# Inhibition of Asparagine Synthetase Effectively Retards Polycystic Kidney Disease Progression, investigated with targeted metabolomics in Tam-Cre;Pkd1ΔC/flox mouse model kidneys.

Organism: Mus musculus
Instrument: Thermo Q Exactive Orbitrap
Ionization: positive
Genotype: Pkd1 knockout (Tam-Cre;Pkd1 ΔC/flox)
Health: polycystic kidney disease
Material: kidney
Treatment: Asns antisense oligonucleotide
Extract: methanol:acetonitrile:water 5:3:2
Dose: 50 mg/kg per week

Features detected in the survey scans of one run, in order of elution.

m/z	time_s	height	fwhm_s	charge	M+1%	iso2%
362.703	41	2.8e5	1	-	-	-
142.086	41	2.8e5	1	-	-	-
174.112	41	2.7e5	2	-	-	-
238.038	41	2.7e5	1	-	-	-
211.069	41	2.7e5	1	-	-	-
186.106	41	2.6e5	1	-	-	-
399.229	41	2.6e5	1	-	-	-
351.158	41	2.5e5	1	-	-	-
136.062	41	2.5e5	1	-	-	-
291.069	41	2.4e5	2	-	-	-
316.212	41	2.4e5	1	-	-	-
183.113	41	2.4e5	1	-	-	-
332.134	41	2.3e5	1	-	-	-
364.708	41	2.2e5	1	-	-	-
330.073	41	2.1e5	2	-	-	-
171.113	41	2.0e5	1	-	-	-
273.144	41	2.0e5	1	-	-	-
190.144	41	1.8e5	1	-	-	-
358.113	41	1.8e5	1	-	-	-
325.053	41	1.8e5	1	-	-	-
181.053	41	1.7e5	1	-	-	-
269.161	41	1.7e5	2	-	-	-
155.081	41	1.5e5	1	-	-	-
245.077	42	1.5e6	2	1	12	-
123.055	42	1.2e6	1	-	-	-
192.032	42	1.1e6	1	-	-	-
231.170	42	9.4e5	2	-	-	-
169.036	42	9.2e5	1	-	-	-
153.041	42	9.2e5	1	-	-	-
208.064	42	6.5e5	1	-	-	-
250.038	42	4.9e5	1	-	-	-
276.144	42	4.7e5	1	-	-	-
147.044	42	4.3e5	1	-	-	-
227.103	42	4.3e5	2	-	-	-
261.058	42	4.1e5	1	-	-	-
114.055	42	4.1e5	2	-	-	-
148.043	42	3.9e5	1	-	-	-
113.035	42	3.7e5	1	-	-	-
195.123	42	3.7e5	2	-	-	-
190.107	42	3.3e5	1	-	-	-
172.060	42	3.0e5	1	-	-	-
278.572	42	2.9e5	1	-	-	-
247.042	42	2.8e5	2	-	-	-
664.324	42	2.7e5	1	-	-	-
655.170	42	2.7e5	1	-	-	-
132.098	42	2.5e5	2	-	-	-
156.066	42	2.4e5	1	-	-	-
101.060	42	2.4e5	2	-	-	-
247.093	42	2.4e5	1	-	-	-
381.079	42	2.3e5	2	-	-	-
127.039	42	2.3e5	4	-	-	-
157.097	42	1.7e5	2	-	-	-
251.139	42	1.7e5	1	-	-	-
265.155	42	1.6e5	1	-	-	-
128.071	42	1.5e5	3	-	-	-
217.105	42	1.1e6	1	-	-	-
90.055	42	8.5e5	2	-	-	-
120.066	42	7.6e5	3	-	-	-
260.106	42	3.1e5	1	-	-	-
275.110	42	2.3e5	1	-	-	-
160.964	42	2.0e5	2	-	-	-
110.060	42	1.6e5	2	-	-	-
261.131	42	9.0e5	2	1	8	-
172.977	42	6.3e5	1	-	-	-
99.512	42	4.2e5	1	-	-	-
74.096	42	3.7e5	22	-	-	-
111.020	42	3.6e5	1	-	-	-
239.149	42	3.5e5	4	-	-	-
90.526	42	3.5e5	1	-	-	-
182.985	42	3.4e5	1	-	-	-
141.959	42	3.1e5	1	-	-	-
76.039	42	2.7e5	62	-	-	-
242.100	42	2.1e5	1	-	-	-
100.510	42	1.8e5	1	-	-	-
231.084	42	1.8e5	1	-	-	-
288.075	42	1.6e5	2	-	-	-
100.011	42	1.5e5	1	-	-	-
148.004	42	7.1e5	2	-	-	-
206.055	42	2.4e5	2	-	-	-
113.964	42	2.3e5	1	-	-	-
128.018	42	1.7e5	2	-	-	-
296.066	42	1.3e5	1	-	-	-
196.060	42	1.1e5	3	-	-	-
139.058	42	7.9e4	2	-	-	-
127.025	42	7.8e4	2	-	-	-
183.102	42	7.7e4	1	-	-	-
181.033	42	6.9e4	2	-	-	-
249.156	43	1.0e6	2	1	9	-
195.003	43	2.8e5	4	-	-	-
169.986	43	1.3e5	2	-	-	-
227.079	43	8.4e4	2	-	-	-
206.066	43	7.7e4	4	-	-	-
173.021	43	8.9e5	4	-	-	-
100.076	43	5.8e5	51	-	-	-
235.165	43	3.7e5	2	-	-	-
284.207	43	1.9e5	3	-	-	-
175.090	43	9.4e4	63	-	-	-
246.170	43	5.2e5	4	1	13	-
175.126	43	3.4e5	2	-	-	-
169.061	43	1.4e5	5	-	-	-
247.058	43	8.9e4	4	-	-	-
298.035	43	7.6e4	2	-	-	-
191.962	43	1.1e5	4	-	-	-
372.545	43	1.0e5	4	-	-	-
560.079	44	3.0e5	3	1	17	-
325.043	44	1.2e5	5	-	-	-
177.039	44	1.6e5	4	-	-	-
113.000	44	8.2e4	4	-	-	-
542.068	44	7.3e4	2	-	-	-
305.157	44	2.0e5	4	-	-	-
130.159	44	1.5e5	2	-	-	-
283.175	44	1.5e5	4	-	-	-
226.038	44	1.4e5	3	1	17	-
154.061	44	9.6e4	3	-	-	-
168.032	44	9.2e4	4	-	-	-
210.135	45	7.9e4	3	-	-	-
189.087	46	4.2e5	3	1	7	-
218.113	46	9.8e4	3	-	-	-
153.066	46	5.3e5	3	1	7	-
184.060	46	2.3e5	2	-	-	-
211.069	46	1.6e5	3	-	-	-
208.064	46	8.9e4	4	-	-	-
159.028	46	7.1e4	3	-	-	-
407.043	46	7.0e4	2	-	-	-
230.990	46	4.5e5	4	1	5	7
217.118	46	1.9e5	2	-	-	-
131.930	46	1.4e5	6	-	-	-
206.045	46	1.2e5	3	-	-	-
215.048	46	8.1e4	2	-	-	-
172.956	47	8.3e5	6	1	6	32
448.290	47	4.2e5	3	1	23	-
252.972	47	1.7e5	4	-	-	-
429.025	47	1.5e5	2	-	-	-
284.134	47	1.0e5	2	-	-	-
281.922	47	8.8e4	4	-	-	-
175.955	47	7.3e4	6	-	-	-
236.998	47	5.1e5	4	1	6	-
149.940	47	1.1e5	6	-	-	-
113.071	47	9.6e4	17	-	-	-
99.013	47	8.5e4	5	-	-	-
89.507	48	1.5e6	1	-	-	-
105.520	48	1.2e5	5	-	-	-
127.979	48	1.3e5	4	-	-	-
110.522	48	8.7e4	2	-	-	-
145.990	48	7.6e4	4	-	-	-
108.015	48	7.2e4	4	-	-	-
168.983	48	9.3e4	6	-	-	-
428.037	49	3.6e5	5	1	11	-
88.076	49	1.5e5	6	-	-	-
182.029	49	1.5e5	4	-	-	-
90.008	49	7.9e4	1	-	-	-
99.014	50	2.3e5	6	-	-	-
144.982	50	9.9e4	19	-	-	-
99.512	50	1.3e6	5	-	-	-
90.008	50	8.2e4	1	-	-	-
630.071	50	7.1e4	8	-	-	-
140.996	50	7.7e4	16	-	-	-
137.988	51	1.5e5	20	-	-	-
149.956	51	7.5e4	2	-	-	-
303.884	51	7.1e4	2	-	-	-
211.069	51	1.7e5	4	-	-	-
189.087	52	3.0e5	2	-	-	-
90.008	52	8.4e4	2	-	-	-
308.091	52	5.4e5	2	1	12	-
169.036	52	3.5e5	2	-	-	-
608.089	52	3.4e5	8	1	24	-
224.128	52	1.2e5	5	-	-	-
405.009	52	1.1e5	11	-	-	-
222.112	52	1.3e5	14	-	-	-
166.053	52	1.6e6	2	1	5	5
148.043	52	8.4e5	2	1	4	-
230.990	52	5.9e5	2	-	-	-
407.043	52	2.4e5	2	-	-	-
308.081	52	2.3e5	2	-	-	-
133.032	52	2.1e5	1	-	-	-
290.978	52	2.0e5	2	-	-	-
219.966	52	1.9e5	3	-	-	-
291.976	52	1.9e5	2	-	-	-
113.035	52	1.4e5	3	-	-	-
140.987	52	1.2e5	5	-	-	-
230.982	52	1.1e5	5	-	-	-
157.021	52	1.0e5	2	-	-	-
407.031	52	8.2e4	2	-	-	-
435.977	52	8.1e4	2	-	-	-
186.112	52	7.9e4	2	-	-	-
154.518	52	7.9e4	2	-	-	-
240.987	52	7.7e4	4	-	-	-
305.967	52	7.6e4	2	-	-	-
104.053	52	6.9e4	1	-	-	-
210.061	53	1.7e6	2	1	7	-
287.980	53	1.7e6	3	1	7	30
437.973	53	1.6e6	2	-	-	-
202.119	53	1.6e6	2	1	8	-
137.046	53	1.4e6	2	1	4	13
438.981	53	1.1e6	2	1	13	44
153.041	53	1.1e6	1	-	-	-
229.155	53	1.0e6	2	1	11	-
271.140	53	9.1e5	2	1	12	-
129.018	53	8.5e5	1	1	5	-
175.024	53	4.8e5	1	-	-	-
